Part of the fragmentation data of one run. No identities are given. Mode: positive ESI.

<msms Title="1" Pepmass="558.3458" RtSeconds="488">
<productMz>271.1522 301.2124 556.3661 558.3447</productMz>
<ab>33 139 55 999</ab>
</msms>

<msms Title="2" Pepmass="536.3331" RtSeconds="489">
<productMz>120.9671 121.1025 164.0097 282.2749 536.3338</productMz>
<ab>161 38 153 48 999</ab>
</msms>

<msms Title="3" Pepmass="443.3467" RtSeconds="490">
<productMz>344.0493 430.1247 441.3261 443.3468</productMz>
<ab>20 46 22 999</ab>
</msms>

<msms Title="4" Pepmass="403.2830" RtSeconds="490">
<productMz>80.9484 137.0595 293.1328 333.1671</productMz>
<ab>622 999 436 382</ab>
</msms>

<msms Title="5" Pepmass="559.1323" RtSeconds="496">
<productMz>207.0360 223.0633 225.0581 281.0538 283.0463 287.0057 299.0733 301.0589 301.2110 302.2160 355.0715 357.0667 557.4494 559.1313</productMz>
<ab>50 72 85 58 57 39 44 57 268 56 91 75 41 999</ab>
</msms>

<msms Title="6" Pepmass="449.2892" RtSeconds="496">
<productMz>344.0532 346.0506 362.0607 430.1236 432.1193 449.2886</productMz>
<ab>129 74 54 113 51 999</ab>
</msms>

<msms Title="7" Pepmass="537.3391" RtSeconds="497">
<productMz>355.0686 435.2572 507.2756 535.2717 537.3395</productMz>
<ab>31 39 90 999 374</ab>
</msms>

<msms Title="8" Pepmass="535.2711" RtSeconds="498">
<productMz>435.2540 436.2324 436.2647 437.2704 447.2193 448.2240 449.2370 461.2352 506.2333 507.2742 508.2413 508.2841 509.2900 535.2710</productMz>
<ab>49 12 15 14 38 16 14 12 17 86 25 59 36 999</ab>
</msms>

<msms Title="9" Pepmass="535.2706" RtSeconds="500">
<productMz>282.2800 434.2564 435.2484 437.2712 447.2157 449.2342 497.2769 506.2291 507.2766 508.2835 509.2911 510.2819 533.3763 535.2710</productMz>
<ab>36 36 79 44 39 32 31 65 123 45 73 34 35 999</ab>
</msms>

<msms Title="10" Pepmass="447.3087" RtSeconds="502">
<productMz>344.0475 346.0449 362.0633 430.1236 432.1222 447.3095</productMz>
<ab>997 397 232 999 200 765</ab>
</msms>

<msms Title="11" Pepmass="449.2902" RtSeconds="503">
<productMz>344.0458 346.0537 362.0612 430.1237 432.1180 447.2754 449.2880</productMz>
<ab>89 60 105 116 63 61 999</ab>
</msms>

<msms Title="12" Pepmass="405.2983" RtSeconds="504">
<productMz>293.1335 321.2044 339.2185 360.3257 361.3306</productMz>
<ab>232 381 477 999 204</ab>
</msms>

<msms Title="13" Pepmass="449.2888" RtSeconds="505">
<productMz>187.0327 344.0484 346.0371 362.0593 430.1261 431.1275 433.1208 449.2886</productMz>
<ab>38 185 55 55 141 55 38 999</ab>
</msms>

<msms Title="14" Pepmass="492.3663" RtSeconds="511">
<productMz>112.0382 292.1882 293.1931 421.3310 492.3647</productMz>
<ab>57 570 142 143 999</ab>
</msms>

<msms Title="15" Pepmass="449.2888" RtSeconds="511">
<productMz>184.8888 344.0491 346.0504 430.1201 449.2888</productMz>
<ab>50 177 69 116 999</ab>
</msms>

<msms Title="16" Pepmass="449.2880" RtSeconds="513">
<productMz>215.0963 344.0482 345.0499 347.0510 430.1227 432.1190 449.2881</productMz>
<ab>40 110 43 34 73 53 999</ab>
</msms>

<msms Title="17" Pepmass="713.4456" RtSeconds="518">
<productMz>133.0832 147.0813 255.2122 314.1711 694.5790 695.5871 696.5800 711.4437 711.4935 713.4453</productMz>
<ab>60 35 49 32 339 206 50 61 64 999</ab>
</msms>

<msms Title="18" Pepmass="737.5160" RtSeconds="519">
<productMz>89.0603 133.0863 144.0781 277.2151 306.2763 316.1965 737.5159</productMz>
<ab>25 21 18 23 25 21 999</ab>
</msms>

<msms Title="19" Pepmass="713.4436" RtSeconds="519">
<productMz>128.0652 133.1033 255.2119 306.2837 694.5770 695.5800 711.4543 711.5212 713.4420</productMz>
<ab>32 28 61 31 335 106 52 38 999</ab>
</msms>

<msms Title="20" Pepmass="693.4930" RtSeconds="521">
<productMz>133.0867 659.4206 661.4456 690.4266 690.9195 691.4677 693.4920</productMz>
<ab>35 35 38 35 62 48 999</ab>
</msms>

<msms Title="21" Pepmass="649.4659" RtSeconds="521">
<productMz>617.4208 646.3983 646.8998 647.3954 647.9049 649.4647</productMz>
<ab>24 148 134 72 37 999</ab>
</msms>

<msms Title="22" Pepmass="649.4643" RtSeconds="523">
<productMz>201.1630 242.8501 525.5005 646.4028 646.9058 647.4010 647.9100 649.4617</productMz>
<ab>39 40 38 200 82 107 40 999</ab>
</msms>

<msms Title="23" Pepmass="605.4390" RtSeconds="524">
<productMz>128.9548 601.8846 602.3727 602.8735 603.3939 605.4398</productMz>
<ab>51 63 369 219 87 999</ab>
</msms>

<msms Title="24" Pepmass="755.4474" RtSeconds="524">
<productMz>73.0283 103.0422 111.0745 117.0945 752.9965 755.4537</productMz>
<ab>87 88 98 106 84 999</ab>
</msms>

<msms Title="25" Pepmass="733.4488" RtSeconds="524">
<productMz>89.0626 166.0897 184.0714 233.1843 277.2218 371.2482 414.3012 669.4179 733.4417</productMz>
<ab>29 29 43 43 25 32 37 28 999</ab>
</msms>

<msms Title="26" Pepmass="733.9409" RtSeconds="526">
<productMz>89.0618 133.0834 279.1569 321.2643 339.2716 357.2773 414.3021 480.2702 481.2829 730.4764 730.9703 731.5392 733.9437</productMz>
<ab>68 67 61 62 147 67 119 61 72 70 100 70 999</ab>
</msms>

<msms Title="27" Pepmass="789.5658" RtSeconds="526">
<productMz>184.0766 357.2792 358.2819 359.2835 397.2676 398.2742 415.2808 416.2833 787.5528 789.5635</productMz>
<ab>22 8 19 7 36 18 31 7 6 999</ab>
</msms>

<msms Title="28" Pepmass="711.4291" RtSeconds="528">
<productMz>133.0843 140.0674 255.2130 277.2198 329.2450 339.2523 359.2089 367.3155 381.2938 694.5832 695.5925 708.4828 709.4949 711.4288</productMz>
<ab>35 34 70 45 65 119 40 41 69 117 39 71 158 999</ab>
</msms>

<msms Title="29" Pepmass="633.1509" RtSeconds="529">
<productMz>223.0625 225.0600 267.0006 268.9978 281.0505 282.0548 283.0417 299.0701 301.0648 329.2413 356.0722 357.0702 358.0705 633.1484</productMz>
<ab>59 53 19 28 26 19 19 19 33 53 49 107 18 999</ab>
</msms>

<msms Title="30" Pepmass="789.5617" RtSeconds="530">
<productMz>117.0907 184.0762 397.2727 504.2699 787.5487 789.5640</productMz>
<ab>29 126 50 39 201 999</ab>
</msms>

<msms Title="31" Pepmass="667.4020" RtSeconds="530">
<productMz>233.1851 277.2144 311.1839 408.1962 451.2255 495.2604 506.4896 523.4945 524.5032 525.5068 664.4577 664.9363 665.4210 667.4034</productMz>
<ab>20 20 29 11 12 12 14 35 89 22 17 14 18 999</ab>
</msms>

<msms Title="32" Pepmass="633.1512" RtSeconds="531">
<productMz>87.0437 121.0626 223.0619 233.1908 269.0000 277.2121 301.0621 355.0665 356.0700 357.0697 358.0736 630.3621 630.8727 633.1494</productMz>
<ab>77 52 97 57 46 60 51 84 79 146 54 55 109 999</ab>
</msms>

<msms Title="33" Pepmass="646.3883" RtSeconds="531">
<productMz>121.0648 165.0931 233.1918 542.3095 589.8268 643.4697 646.3925</productMz>
<ab>34 26 25 22 30 20 999</ab>
</msms>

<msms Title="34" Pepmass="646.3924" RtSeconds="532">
<productMz>147.0812 184.8884 191.1056 233.1925 271.1545 309.2632 333.1994 337.2578 355.2672 520.3005 535.3292 644.8895 646.3935</productMz>
<ab>29 30 36 74 33 43 41 84 50 32 29 32 999</ab>
</msms>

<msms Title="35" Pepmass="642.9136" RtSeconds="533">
<productMz>80.9488 233.1925 309.2519 355.2676 361.2288 639.4125 640.4524</productMz>
<ab>457 615 400 999 468 557 447</ab>
</msms>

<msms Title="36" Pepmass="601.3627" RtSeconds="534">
<productMz>80.9504 121.0658 233.1904 277.2149 425.3029 598.4479 598.5646 599.4704 601.3631</productMz>
<ab>6 13 17 7 7 30 6 18 999</ab>
</msms>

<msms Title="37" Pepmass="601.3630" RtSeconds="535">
<productMz>233.1900 311.1809 318.2097 495.2723 598.4539 599.4528 601.3629</productMz>
<ab>17 13 17 9 48 41 999</ab>
</msms>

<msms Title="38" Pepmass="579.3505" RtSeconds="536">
<productMz>87.0458 95.0862 109.1018 121.0665 133.0880 165.0921 233.1882 277.2207 463.2650 509.2375 523.7928 558.4622 559.4724 579.3504</productMz>
<ab>6 9 7 12 7 8 14 14 8 6 6 13 7 999</ab>
</msms>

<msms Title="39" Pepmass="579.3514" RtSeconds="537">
<productMz>83.0871 89.0605 107.0862 111.0802 121.0632 147.1193 175.1485 190.1662 233.1878 277.2182 279.2309 558.4672 560.4750 579.3499</productMz>
<ab>12 16 10 10 20 11 14 9 21 13 10 15 10 999</ab>
</msms>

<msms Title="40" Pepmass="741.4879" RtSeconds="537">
<productMz>306.2769 599.4335 625.3920 739.5586 741.4915</productMz>
<ab>19 23 12 20 999</ab>
</msms>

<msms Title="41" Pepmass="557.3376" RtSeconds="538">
<productMz>87.0451 95.0859 119.0874 121.1001 123.1174 175.1496 271.1512 279.2353 463.2779 487.3870 521.4384 539.4527 552.3218 557.3368</productMz>
<ab>13 10 10 10 11 12 11 12 10 11 14 15 12 999</ab>
</msms>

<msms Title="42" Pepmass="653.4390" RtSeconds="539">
<productMz>83.0881 127.0366 355.2640 463.3091 619.4351 620.4304 621.4421 634.6626 653.4398</productMz>
<ab>16 20 17 17 71 39 26 23 999</ab>
</msms>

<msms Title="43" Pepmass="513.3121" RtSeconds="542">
<productMz>142.9384 184.8885 245.1479 256.2635 284.2718 513.3102</productMz>
<ab>201 90 77 65 55 999</ab>
</msms>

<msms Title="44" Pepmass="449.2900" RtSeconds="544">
<productMz>109.1029 167.0701 184.8897 344.0502 345.0548 346.0505 347.0524 362.0590 430.1234 449.2881</productMz>
<ab>28 35 82 104 40 28 30 46 41 999</ab>
</msms>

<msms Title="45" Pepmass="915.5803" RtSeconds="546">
<productMz>133.0856 164.9207 224.8753 282.8354 304.8395 913.6665 915.5803</productMz>
<ab>7 11 7 7 7 7 999</ab>
</msms>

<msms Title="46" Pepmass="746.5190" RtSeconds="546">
<productMz>142.9368 164.9207 175.1339 222.8792 224.8811 340.7934 464.2867 743.4970 744.0210 746.5184</productMz>
<ab>18 22 8 31 9 11 9 14 10 999</ab>
</msms>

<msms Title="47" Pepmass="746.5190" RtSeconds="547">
<productMz>164.9222 222.8764 414.3108 466.3039 746.5162</productMz>
<ab>80 30 19 25 999</ab>
</msms>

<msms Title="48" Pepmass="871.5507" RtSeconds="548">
<productMz>142.9388 164.9205 871.5541</productMz>
<ab>8 19 999</ab>
</msms>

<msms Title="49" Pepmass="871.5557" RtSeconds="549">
<productMz>89.0616 142.9378 162.0758 164.9211 184.0714 445.3179 871.5531</productMz>
<ab>18 19 27 34 18 18 999</ab>
</msms>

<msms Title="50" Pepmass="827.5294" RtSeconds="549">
<productMz>335.2212 566.5578 567.5537 757.4720 825.5695 827.5273</productMz>
<ab>6 21 7 6 7 999</ab>
</msms>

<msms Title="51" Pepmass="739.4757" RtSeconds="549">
<productMz>164.9216 184.8916 254.2106 306.2710 445.3287 621.4365 736.5328 737.5394 739.4755</productMz>
<ab>308 36 40 37 62 46 247 218 999</ab>
</msms>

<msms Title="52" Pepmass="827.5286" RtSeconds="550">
<productMz>164.9223 236.1290 326.8191 566.5472 827.5280</productMz>
<ab>16 8 8 32 999</ab>
</msms>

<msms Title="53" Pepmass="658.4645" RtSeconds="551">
<productMz>164.9237 284.8119 343.2198 355.2618 357.2890 619.4261 621.4463 622.4518 658.4651</productMz>
<ab>23 13 17 13 15 28 19 27 999</ab>
</msms>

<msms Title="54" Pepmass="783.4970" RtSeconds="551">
<productMz>148.0043 184.0744 355.2608 486.2683 502.2581 503.2570 522.5214 524.5049 525.5076 713.4451 781.5467 783.5015</productMz>
<ab>9 18 10 12 38 11 13 38 28 10 15 999</ab>
</msms>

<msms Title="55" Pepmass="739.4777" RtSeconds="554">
<productMz>164.9203 184.8898 226.9543 618.4143 722.6219 736.5341 737.5305 739.4752</productMz>
<ab>59 16 14 13 12 142 54 999</ab>
</msms>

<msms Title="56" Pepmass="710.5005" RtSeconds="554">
<productMz>156.1032 164.9192 184.8875 218.0481 255.2130 262.2541 304.8345 309.2586 401.3015 516.4857 534.4916 696.5917 697.5922 710.4977</productMz>
<ab>65 259 70 173 89 208 93 132 119 79 68 234 99 999</ab>
</msms>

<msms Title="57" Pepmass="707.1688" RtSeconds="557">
<productMz>149.0470 223.0625 225.0519 269.0038 281.0541 282.0504 341.0151 355.0725 356.0692 357.0658 373.1038 427.3140 431.0855 707.1680</productMz>
<ab>27 24 26 25 49 24 22 60 43 67 21 37 47 999</ab>
</msms>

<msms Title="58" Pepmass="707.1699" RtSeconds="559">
<productMz>133.0853 164.9213 341.0254 343.0187 355.0707 357.0776 358.0770 361.0308 373.0984 431.0888 524.4996 525.5100 705.4930 707.1683</productMz>
<ab>33 34 33 56 91 62 36 33 31 41 57 37 52 999</ab>
</msms>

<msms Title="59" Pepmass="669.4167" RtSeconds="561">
<productMz>125.0971 145.1025 149.1320 215.1813 245.1542 309.2592 310.2611 319.2442 337.2538 338.2564 355.2645 356.2678 373.2726 669.4186</productMz>
<ab>44 70 63 68 172 479 61 46 258 50 999 145 73 592</ab>
</msms>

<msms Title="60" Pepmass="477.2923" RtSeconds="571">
<productMz>80.9490 147.1162 177.0110 251.0524 253.0441 254.0468 307.1091 309.1057 310.1089 365.1703 366.1703 461.2662</productMz>
<ab>66 85 60 60 999 141 102 500 142 312 87 40</ab>
</msms>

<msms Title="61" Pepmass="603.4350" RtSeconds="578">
<productMz>145.0242 253.1213 267.1320 268.1354 281.1518 323.1927 324.2047 325.2094 326.2186 356.1942 601.4217 601.4632 603.4342</productMz>
<ab>38 48 277 89 33 36 999 222 39 50 117 80 931</ab>
</msms>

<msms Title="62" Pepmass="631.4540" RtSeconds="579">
<productMz>223.0695 238.2291 313.2520 341.0324 355.0686 400.2944 628.4019 631.4529</productMz>
<ab>53 58 47 55 138 60 98 999</ab>
</msms>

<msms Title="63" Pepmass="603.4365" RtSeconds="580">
<productMz>77.9681 89.9693 116.9941 253.1189 267.1329 268.1379 281.1530 324.2053 325.2087 326.2105 601.4221 601.4879 603.4346</productMz>
<ab>42 31 46 33 292 36 41 999 207 31 109 54 837</ab>
</msms>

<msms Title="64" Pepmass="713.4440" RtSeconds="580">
<productMz>149.1311 158.0802 323.2775 341.2851 342.2887 414.3036 415.3050 416.3157 417.3234 430.2943 694.3723 696.5910 711.1577 713.4456</productMz>
<ab>22 25 58 73 25 84 45 220 50 26 31 25 24 999</ab>
</msms>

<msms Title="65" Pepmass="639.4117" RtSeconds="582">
<productMz>116.9915 164.9207 237.0790 267.1364 324.2027 325.2087 473.3546 581.4554 601.4234 602.4207 603.4370 604.4370 605.4476 637.1342</productMz>
<ab>37 34 33 144 704 236 64 50 218 71 999 349 97 34</ab>
</msms>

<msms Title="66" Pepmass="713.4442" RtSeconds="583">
<productMz>135.1168 201.1646 321.2629 337.2526 339.2648 340.2749 355.2638 414.3001 415.3031 416.3207 430.2938 694.3712 696.5964 713.4434</productMz>
<ab>40 24 37 44 57 28 41 230 58 52 35 25 41 999</ab>
</msms>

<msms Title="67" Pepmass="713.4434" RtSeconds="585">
<productMz>177.1305 177.1628 201.1653 215.1813 243.2100 339.2698 414.2989 415.3077 416.3112 429.3373 710.5247 711.1540 711.5222 713.4442</productMz>
<ab>18 17 18 28 21 60 203 36 24 28 28 18 27 999</ab>
</msms>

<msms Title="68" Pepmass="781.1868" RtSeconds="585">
<productMz>223.0654 281.0543 282.0510 355.0659 356.0696 357.0661 359.0300 373.1032 431.0853 623.3903 625.4164 778.5426 779.5272 781.1871</productMz>
<ab>73 32 64 97 87 121 39 76 57 38 111 42 44 999</ab>
</msms>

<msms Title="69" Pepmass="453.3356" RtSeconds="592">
<productMz>104.9953 138.1284 166.1248 184.8902 187.0371 188.0412 270.3224 450.2903 451.2940 453.3325</productMz>
<ab>33 36 42 39 999 155 32 319 150 108</ab>
</msms>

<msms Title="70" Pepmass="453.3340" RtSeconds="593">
<productMz>184.8895 187.0373 188.0428 450.2928 451.2964 453.3363</productMz>
<ab>77 999 82 328 88 142</ab>
</msms>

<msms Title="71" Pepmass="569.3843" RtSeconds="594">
<productMz>133.1028 282.2781 283.2780 310.3228 311.3122 327.3356 566.3323 569.3849</productMz>
<ab>26 75 26 59 79 25 56 999</ab>
</msms>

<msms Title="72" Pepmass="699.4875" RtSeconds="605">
<productMz>215.1812 339.2641 414.3036 415.3042 419.2520 420.2548 471.3430 472.3500 639.4914 661.4743 669.4814 670.4842 697.4727 699.4894</productMz>
<ab>105 146 389 180 586 125 345 157 177 205 397 212 462 999</ab>
</msms>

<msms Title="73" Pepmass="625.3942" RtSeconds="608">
<productMz>475.9932 477.9893 540.0064 558.0167 622.0291 623.0311 625.3930</productMz>
<ab>31 64 129 47 999 267 346</ab>
</msms>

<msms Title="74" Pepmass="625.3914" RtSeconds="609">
<productMz>393.9699 455.9898 477.9899 540.0067 541.0097 558.0148 622.0287 623.0322 625.3934</productMz>
<ab>36 33 59 113 35 46 999 255 382</ab>
</msms>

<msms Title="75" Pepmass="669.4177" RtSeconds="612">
<productMz>284.8246 377.2659 414.2996 598.4390 666.6237 667.3630 667.4917 667.6140 669.4180</productMz>
<ab>7 9 8 9 12 7 221 9 999</ab>
</msms>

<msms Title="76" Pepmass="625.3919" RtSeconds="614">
<productMz>393.9732 475.9972 477.9902 540.0060 541.0101 558.0178 622.0280 623.0320 625.3920</productMz>
<ab>32 35 51 115 30 41 999 273 346</ab>
</msms>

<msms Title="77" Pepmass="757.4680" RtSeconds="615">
<productMz>148.0086 255.2105 256.2157 539.4878 649.5528 678.5790 679.5738 695.5682 696.5948 697.5909 698.6016 738.6019 757.4716</productMz>
<ab>18 58 19 33 20 35 17 23 130 72 21 17 999</ab>
</msms>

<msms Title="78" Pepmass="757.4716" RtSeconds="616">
<productMz>255.2099 417.2398 476.2780 539.4916 540.4823 647.4579 678.5798 694.5757 696.5933 697.5881 699.4886 700.5077 701.5168 757.4704</productMz>
<ab>48 32 24 26 22 22 32 23 86 30 31 20 26 999</ab>
</msms>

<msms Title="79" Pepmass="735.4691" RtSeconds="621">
<productMz>80.9488 82.9446 417.2372 419.2513 420.2572 677.5142 678.5135 679.5162 699.4939 700.4967 701.5052 702.5063 732.4570 735.4642</productMz>
<ab>89 46 159 115 41 151 73 38 999 478 156 48 51 43</ab>
</msms>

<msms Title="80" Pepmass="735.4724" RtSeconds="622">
<productMz>80.9485 343.2215 419.2537 420.2574 675.4974 677.5089 679.5250 699.4913 700.4972 701.5038 702.5032 703.5286 733.4484 735.4677</productMz>
<ab>282 145 542 232 249 206 145 999 414 389 135 270 210 154</ab>
</msms>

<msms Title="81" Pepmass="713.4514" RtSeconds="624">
<productMz>80.9490 301.2116 397.2701 419.2539 420.2598 421.2590 653.5114 654.5153 675.4916 676.4996 677.4999 683.4904 711.4634 713.4438</productMz>
<ab>38 39 142 718 145 54 261 126 382 181 31 22 31 999</ab>
</msms>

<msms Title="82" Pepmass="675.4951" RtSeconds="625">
<productMz>321.2418 322.2469 355.2635 401.2340 419.2533 420.2564 421.2612 672.4406 673.4392</productMz>
<ab>203 52 41 30 999 297 33 91 64</ab>
</msms>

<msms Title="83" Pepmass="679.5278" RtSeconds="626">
<productMz>321.2389 397.2694 398.2731 419.2576 420.2586 676.5325 677.4710 677.5008 679.5254</productMz>
<ab>396 365 166 122 173 94 81 100 999</ab>
</msms>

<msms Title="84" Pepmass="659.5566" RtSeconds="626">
<productMz>149.1352 161.1363 195.1376 209.1531 215.1779 247.1703 249.1881 265.2512 275.2033 283.2633 339.2701 357.2796 358.2843 359.2905</productMz>
<ab>107 62 79 45 65 96 79 73 65 58 71 999 251 144</ab>
</msms>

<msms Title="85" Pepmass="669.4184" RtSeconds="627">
<productMz>283.2633 612.4745 666.5240 666.6082 667.1044 667.4529 667.6149 667.7890 669.4181</productMz>
<ab>8 8 7 10 7 173 8 208 999</ab>
</msms>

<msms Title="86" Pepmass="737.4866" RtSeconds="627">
<productMz>80.9488 397.2699 419.2536 420.2570 669.4135 673.4709 674.4781 679.5300 680.5359 699.4912 700.4977 701.5059 702.5110 703.5089</productMz>
<ab>101 117 999 211 74 147 90 291 145 633 321 676 264 67</ab>
</msms>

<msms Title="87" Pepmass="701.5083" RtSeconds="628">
<productMz>82.9448 327.2309 414.3065 417.2404 418.3197 419.2528 420.2562 421.2623 645.3667 646.3790 662.4818 699.4308 699.4946 701.5109</productMz>
<ab>38 48 38 40 37 999 308 53 51 37 47 42 427 268</ab>
</msms>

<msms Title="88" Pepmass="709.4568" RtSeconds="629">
<productMz>309.2743 355.2643 651.4983 652.4970 661.4737 673.4753 674.4808 675.4826 707.1743</productMz>
<ab>37 33 129 64 76 999 475 129 48</ab>
</msms>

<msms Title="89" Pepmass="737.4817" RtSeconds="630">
<productMz>80.9487 397.2688 419.2540 420.2557 673.4778 674.4745 677.5075 678.5040 679.5217 680.5413 699.4930 700.5004 701.5040 702.5125</productMz>
<ab>86 39 306 120 73 64 108 44 93 53 999 502 289 144</ab>
</msms>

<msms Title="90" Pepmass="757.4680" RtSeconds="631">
<productMz>255.2115 256.2177 417.2417 419.2502 661.4738 696.5890 699.4894 700.4970 701.5058 702.5227 738.6036 755.5829 755.8394 757.4698</productMz>
<ab>21 17 24 59 19 40 201 107 87 23 16 23 18 999</ab>
</msms>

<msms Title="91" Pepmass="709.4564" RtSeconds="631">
<productMz>177.1151 277.2186 309.2772 419.2545 420.2591 651.4896 661.4852 662.4819 673.4739 674.4824 675.4955 706.5353 707.1663 707.3897</productMz>
<ab>105 138 231 382 94 173 432 199 999 569 298 117 283 90</ab>
</msms>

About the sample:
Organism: Homo sapiens
MS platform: maXis
Study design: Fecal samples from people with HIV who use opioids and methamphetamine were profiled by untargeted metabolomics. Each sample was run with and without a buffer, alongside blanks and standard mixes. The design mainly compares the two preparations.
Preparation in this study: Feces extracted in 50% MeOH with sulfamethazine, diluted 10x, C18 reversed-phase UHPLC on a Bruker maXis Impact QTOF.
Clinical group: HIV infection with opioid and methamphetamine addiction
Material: feces
Method: C18 RP-UHPLC, Bruker maXis Impact
Treatment: with buffer
Extract: 50% methanol
Project: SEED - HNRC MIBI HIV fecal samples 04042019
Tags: CMI, SEED, HIV, fecal, Human
MassIVE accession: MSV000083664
